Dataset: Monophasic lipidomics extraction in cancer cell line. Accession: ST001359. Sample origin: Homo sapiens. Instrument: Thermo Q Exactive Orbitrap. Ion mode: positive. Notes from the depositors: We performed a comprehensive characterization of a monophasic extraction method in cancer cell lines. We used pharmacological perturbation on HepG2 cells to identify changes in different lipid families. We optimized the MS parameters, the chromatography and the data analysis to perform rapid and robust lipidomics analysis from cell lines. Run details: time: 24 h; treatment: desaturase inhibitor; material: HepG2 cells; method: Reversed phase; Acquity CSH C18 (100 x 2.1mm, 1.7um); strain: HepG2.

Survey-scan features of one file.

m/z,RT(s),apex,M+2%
1015.199,34,5.8e6,-
977.605,34,5.7e6,-
1165.882,34,5.6e6,-
1077.664,34,5.6e6,-
976.746,34,5.5e6,-
754.138,34,5.5e6,-
645.207,34,5.4e6,-
879.296,34,5.4e6,-
1188.062,34,5.3e6,-
873.667,34,5.3e6,-
1046.216,34,5.1e6,-
965.027,34,5.0e6,-
879.422,34,4.7e6,-
1188.564,34,4.7e6,-
888.694,35,5.8e6,-
710.224,35,5.8e6,-
990.447,35,5.7e6,-
724.899,35,5.6e6,-
641.005,35,5.5e6,-
788.493,35,5.5e6,-
901.271,35,5.4e6,-
868.039,35,5.4e6,-
967.766,35,5.4e6,-
759.141,35,5.3e6,-
1052.649,35,5.3e6,-
1071.660,35,5.2e6,-
680.530,35,5.0e6,-
729.680,35,4.8e6,-
632.304,35,4.8e6,-
873.542,35,4.8e6,-
995.616,35,4.7e6,-
1151.207,36,5.7e6,-
791.369,36,5.3e6,-
1046.646,36,4.3e6,-
317.986,40,8.9e5,-
271.965,41,5.5e6,-
324.809,41,3.2e6,-
242.100,41,2.7e6,-
322.812,41,2.2e6,-
447.839,41,2.1e6,-
273.962,41,2.0e6,-
329.924,41,1.8e6,-
489.955,41,1.6e6,-
389.880,41,1.5e6,-
266.139,41,1.2e6,-
393.210,41,1.2e6,-
387.883,41,1.1e6,-
437.237,41,1.1e6,-
331.921,41,9.6e5,-
491.952,41,9.3e5,-
298.097,41,9.0e5,-
249.983,41,8.3e5,-
481.263,41,8.2e5,-
547.914,41,8.1e5,-
352.898,42,5.2e6,-
410.857,42,4.0e6,-
342.869,42,3.9e6,-
338.051,42,3.3e6,-
261.131,42,3.1e6,-
400.828,42,3.1e6,-
412.854,42,2.9e6,-
402.825,42,2.9e6,-
431.996,42,2.8e6,-
287.245,42,2.8e6,-
478.845,42,2.7e6,-
284.911,42,2.7e6,-
344.866,42,2.2e6,-
265.112,42,2.1e6,-
538.800,42,2.0e6,-
358.843,42,1.9e6,-
305.158,42,1.8e6,-
287.939,42,1.7e6,-
274.882,42,1.6e6,-
596.759,42,1.6e6,-
548.830,42,1.4e6,-
554.775,42,1.4e6,-
349.184,42,1.3e6,-
606.788,42,1.3e6,-
276.879,42,1.2e6,-
348.815,42,1.1e6,-
433.993,42,1.1e6,-
453.211,42,1.0e6,-
674.775,42,1.0e6,-
369.250,42,9.7e5,-
290.856,42,9.0e5,-
286.908,42,9.0e5,-
497.237,42,8.8e5,-
339.953,42,8.6e5,-
616.817,42,8.5e5,-
345.898,42,6.5e5,-
385.974,42,6.5e5,-
316.987,42,6.3e5,-
557.944,42,4.9e5,-
405.024,42,4.0e5,-
420.886,43,4.7e6,-
362.927,43,4.7e6,-
442.026,43,4.1e6,-
430.915,43,3.8e6,-
436.860,43,3.6e6,-
294.940,43,3.4e6,-
368.872,43,3.3e6,-
488.874,43,3.1e6,-
426.831,43,2.6e6,-
504.848,43,2.6e6,-
264.082,43,2.6e6,-
281.994,43,2.2e6,-
556.861,43,2.1e6,-
572.836,43,2.1e6,-
498.903,43,2.1e6,-
270.978,43,2.0e6,-
354.895,43,1.8e6,-
300.885,43,1.7e6,-
428.828,43,1.7e6,-
510.013,43,1.7e6,-
276.002,43,1.6e6,-
496.816,43,1.6e6,-
360.841,43,1.6e6,-
566.890,43,1.4e6,-
422.883,43,1.4e6,-
438.857,43,1.4e6,-
370.869,43,1.3e6,-
396.003,43,1.3e6,-
328.015,43,1.3e6,-
614.819,43,1.3e6,-
640.823,43,1.3e6,-
365.158,43,1.1e6,-
506.845,43,1.0e6,-
499.985,43,1.0e6,-
447.971,43,1.0e6,-
409.184,43,1.0e6,-
442.805,43,1.0e6,-
698.781,43,9.7e5,-
682.806,43,9.5e5,-
510.793,43,9.4e5,-
578.780,43,7.8e5,-
700.779,43,6.9e5,-
750.793,43,6.4e5,-
708.082,43,5.5e5,-
378.901,44,3.6e6,-
446.889,44,3.5e6,-
390.012,44,3.4e6,-
310.914,44,3.3e6,-
514.877,44,2.3e6,-
368.030,44,2.3e6,-
462.863,44,1.8e6,-
394.875,44,1.8e6,-
326.888,44,1.6e6,-
248.871,44,1.5e6,-
452.834,44,1.5e6,-
530.851,44,1.3e6,-
520.822,44,1.3e6,-
384.846,44,1.2e6,-
458.000,44,1.2e6,-
297.968,44,1.0e6,-
598.838,44,9.7e5,-
321.132,44,8.4e5,-
286.952,44,8.4e5,-
244.924,44,6.8e5,-
280.057,44,6.1e5,-
525.987,44,5.9e5,-
311.984,44,5.0e5,-
452.855,44,4.6e5,-
264.845,44,4.2e5,-
349.940,44,3.8e5,-
593.975,44,3.6e5,-
254.020,44,3.1e5,-
371.922,44,2.3e5,-
258.900,45,3.1e6,-
346.048,45,1.9e6,20
277.106,45,1.2e6,-
316.880,45,8.5e5,-
274.874,45,8.1e5,-
248.892,45,7.8e5,-
405.986,45,6.4e5,-
410.849,45,5.2e5,-
686.100,45,5.1e5,-
332.854,45,4.8e5,-
342.862,45,4.4e5,-
260.898,45,4.4e5,-
264.866,45,4.3e5,-
258.075,45,4.2e5,-
384.004,45,3.6e5,-
400.841,45,3.6e5,-
313.943,45,2.9e5,-
468.829,45,2.8e5,-
291.976,45,2.7e5,-
273.168,46,2.2e6,-
446.080,46,8.2e5,-
331.210,46,8.0e5,-
347.184,46,5.7e5,-
380.029,46,3.7e5,-
379.153,46,3.3e5,-
349.106,46,3.0e5,-
289.142,48,1.1e6,-
664.118,48,1.0e6,-
246.182,48,5.7e5,-
315.179,48,4.1e5,-
369.132,48,3.6e5,-
245.115,48,3.4e5,-
484.278,48,3.0e5,-
284.138,48,3.0e5,-
357.132,48,2.1e5,-
483.200,48,1.1e6,-
375.215,48,9.5e5,-
444.064,48,8.8e5,34
406.109,48,3.1e5,-
839.290,48,2.7e5,-
469.184,48,2.3e5,-
260.197,48,2.2e5,-
451.230,48,2.1e5,-
467.205,49,4.8e6,7
301.199,49,2.8e5,-
1085.508,49,2.3e5,-
425.137,50,2.0e6,8
387.181,50,2.7e5,-
449.194,50,2.7e5,-
412.095,50,3.4e6,33
507.248,50,5.6e5,-
499.194,50,2.3e5,-
819.173,51,4.6e6,26
451.210,51,3.1e6,-
818.178,51,2.7e6,-
432.062,51,1.5e6,-
453.189,51,1.0e6,-
801.201,51,6.0e5,-
465.189,51,5.1e5,-
453.121,51,2.6e5,-
437.194,51,2.2e5,-
814.243,52,3.9e5,45
429.241,52,2.8e5,-
822.173,52,4.1e5,-
479.169,52,3.6e5,-
413.254,52,2.6e5,-
541.128,53,2.3e6,42
359.241,53,4.4e5,-
803.199,53,4.1e5,-
525.155,53,3.2e5,-
481.222,53,2.3e5,-
505.250,53,1.9e6,-
279.094,53,2.3e5,-
404.208,53,1.9e5,-
333.110,54,3.4e5,-
451.174,54,2.5e5,-
317.116,54,3.9e6,8
420.823,54,2.0e5,-
493.230,54,2.3e6,-
824.320,54,3.9e5,48
492.237,55,2.0e6,-
506.253,55,5.6e5,-
463.202,55,2.6e5,-
267.123,56,5.7e5,-
433.257,56,2.3e5,-
436.796,56,2.2e5,-
448.166,57,3.2e5,-
341.196,57,2.6e5,-
353.079,57,4.9e6,7
414.286,57,9.5e5,-
434.150,57,8.2e5,30
397.259,57,2.3e5,-
412.328,57,2.2e5,-
503.173,58,5.3e5,31
417.283,58,2.0e5,-
344.280,59,7.8e5,-
419.241,59,5.2e5,-
337.105,59,2.1e6,-
332.150,59,9.8e5,-
323.186,59,2.2e5,-
315.123,60,6.6e5,-
289.294,60,6.2e5,-
294.855,61,3.7e5,-
550.749,61,2.6e5,-
288.290,61,3.2e6,-
470.370,61,3.7e5,-
356.364,62,2.6e5,-
271.075,63,3.3e5,-
399.146,63,4.5e6,4
670.708,63,2.7e5,-
430.789,63,2.7e5,-
774.692,63,2.6e5,-
790.666,63,2.5e5,-
261.031,63,2.3e5,-
250.094,63,2.2e5,-
367.239,64,4.6e5,-
414.815,65,7.5e5,-
304.286,65,7.4e5,-
534.774,65,4.8e5,-
370.296,65,4.7e5,-
298.098,65,4.5e5,-
654.733,66,3.9e5,-
528.412,66,3.1e5,-
259.026,68,2.9e5,-
304.300,69,1.7e6,-
253.241,70,3.4e5,-
267.257,70,2.9e5,-
254.249,70,3.3e5,-
638.759,71,3.3e5,-
272.259,71,2.7e5,-
467.357,71,2.4e5,-
466.354,73,8.0e5,-
381.111,73,7.3e5,7
360.181,74,4.1e5,-
365.137,74,8.7e5,-
343.155,74,4.6e5,-
430.260,74,2.8e5,-
632.749,75,4.4e5,-
280.264,76,3.4e5,-
369.348,76,2.4e5,-
274.275,77,4.3e5,-
518.800,77,4.9e5,-
298.275,77,2.6e5,-
372.312,77,3.0e6,3
468.310,77,2.6e6,4
334.296,77,2.3e5,-
267.173,79,3.7e5,-
496.818,80,3.0e5,-
850.681,80,2.2e5,-
752.517,80,2.1e5,-
426.262,81,2.3e5,-
768.678,81,2.2e5,-
285.095,81,4.4e5,-
752.706,81,2.7e5,-
268.264,81,2.6e5,-
301.141,82,2.3e6,-
398.841,82,1.1e6,-
278.882,82,7.5e5,-
616.776,82,5.2e5,-
708.491,82,3.1e5,12
316.322,82,3.0e5,-
664.465,82,4.2e5,-
620.438,84,4.9e5,-
568.341,84,6.2e5,7
576.412,84,5.7e5,7
494.325,85,3.7e6,5
532.386,86,5.4e5,-
398.327,86,5.1e5,-
452.314,86,2.7e5,-
399.251,86,2.5e5,-
526.294,86,3.5e5,-
488.360,87,5.1e5,-
648.718,87,2.4e5,-
417.337,87,2.4e5,-
544.341,88,4.3e5,-
258.280,88,5.9e5,-
444.333,88,4.8e5,-
452.278,89,4.5e5,-
400.306,89,2.1e5,-
502.294,91,4.9e5,-
497.294,91,2.4e5,27
498.283,91,2.1e5,-
253.105,92,5.3e5,-
318.301,93,7.8e5,-
416.353,93,2.1e5,-
520.341,93,1.2e6,6
482.325,93,8.4e5,5
570.357,94,4.5e5,9
332.332,95,6.1e5,-
581.310,95,2.5e5,-
810.559,96,2.4e5,14
339.290,96,2.2e5,-
311.180,97,3.4e5,-
516.354,97,2.3e5,-
560.381,97,2.2e5,-
283.283,98,1.3e6,-
766.533,98,3.1e5,13
722.507,99,3.9e5,-
300.290,99,5.1e6,2
478.294,99,2.8e5,-
466.330,99,9.6e5,5
508.341,100,5.1e5,-
678.480,102,3.9e5,11
634.454,103,3.5e5,-
357.131,103,2.0e5,-
491.362,104,3.1e5,-
590.428,104,3.2e5,-
546.401,106,2.3e5,-
546.356,107,7.0e5,7
458.348,109,4.4e5,-
502.374,109,3.2e5,-
730.719,109,2.5e5,-
302.306,110,2.8e6,-
284.295,110,3.6e5,-
528.755,111,3.0e5,-
314.305,111,1.9e5,-
408.324,112,3.1e5,-
296.295,112,2.3e5,-
326.378,112,2.1e5,-
496.303,112,9.4e5,-
519.325,112,6.6e5,-
534.296,113,1.1e6,-
499.348,113,6.8e5,-
504.309,113,3.1e5,-
736.258,113,2.4e5,-
856.217,113,2.0e5,-
616.298,114,2.1e5,-
498.346,114,5.4e6,-
518.322,114,2.2e6,-
300.290,114,7.9e5,-
638.281,114,2.7e5,-
478.330,114,2.1e5,-
746.563,115,2.2e5,-
